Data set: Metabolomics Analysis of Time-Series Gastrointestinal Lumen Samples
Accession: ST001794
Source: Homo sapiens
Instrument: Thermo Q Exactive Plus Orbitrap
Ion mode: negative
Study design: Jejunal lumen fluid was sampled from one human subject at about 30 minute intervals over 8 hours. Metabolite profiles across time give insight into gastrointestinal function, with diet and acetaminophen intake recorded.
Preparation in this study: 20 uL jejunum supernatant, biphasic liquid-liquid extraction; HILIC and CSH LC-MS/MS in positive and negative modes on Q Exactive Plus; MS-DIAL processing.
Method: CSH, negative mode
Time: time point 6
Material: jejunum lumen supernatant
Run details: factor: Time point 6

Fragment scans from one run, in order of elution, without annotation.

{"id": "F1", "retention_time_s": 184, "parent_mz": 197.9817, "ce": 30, "masses": [86.436, 134.096, 172.268], "heights": [35, 100, 41]}

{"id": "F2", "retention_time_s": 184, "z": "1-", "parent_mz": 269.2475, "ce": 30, "masses": [269.221, 269.248], "heights": [2, 100]}

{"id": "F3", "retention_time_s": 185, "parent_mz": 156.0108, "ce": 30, "masses": [79.979, 92.049, 156.011], "heights": [3, 48, 100]}

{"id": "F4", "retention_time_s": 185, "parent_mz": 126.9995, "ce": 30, "masses": [72.469, 88.483], "heights": [100, 93]}

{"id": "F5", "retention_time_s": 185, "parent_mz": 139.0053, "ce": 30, "masses": [82.173, 96.958, 112.776, 121.272, 139.005], "heights": [5, 100, 4, 4, 39]}

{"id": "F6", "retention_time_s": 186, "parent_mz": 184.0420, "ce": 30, "masses": [76.968, 94.979, 166.032, 184.042], "heights": [4, 2, 7, 100]}

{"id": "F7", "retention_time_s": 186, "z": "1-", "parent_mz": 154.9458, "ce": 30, "masses": [72.991, 154.946], "heights": [1, 100]}

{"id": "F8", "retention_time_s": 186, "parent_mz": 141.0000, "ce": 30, "masses": [80.241, 90.084, 108.348], "heights": [100, 99, 93]}

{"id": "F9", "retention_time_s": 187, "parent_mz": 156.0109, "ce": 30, "masses": [79.979, 92.049, 156.011], "heights": [4, 49, 100]}

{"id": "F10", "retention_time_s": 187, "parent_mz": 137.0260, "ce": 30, "masses": [76.968, 94.979, 97.920, 123.060], "heights": [10, 100, 9, 9]}

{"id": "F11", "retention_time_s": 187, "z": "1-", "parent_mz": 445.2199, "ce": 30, "masses": [150.889, 203.167, 207.946, 213.271, 313.254], "heights": [68, 100, 58, 62, 78]}

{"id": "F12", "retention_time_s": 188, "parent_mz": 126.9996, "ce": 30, "masses": [89.304, 92.377, 106.699], "heights": [78, 100, 80]}
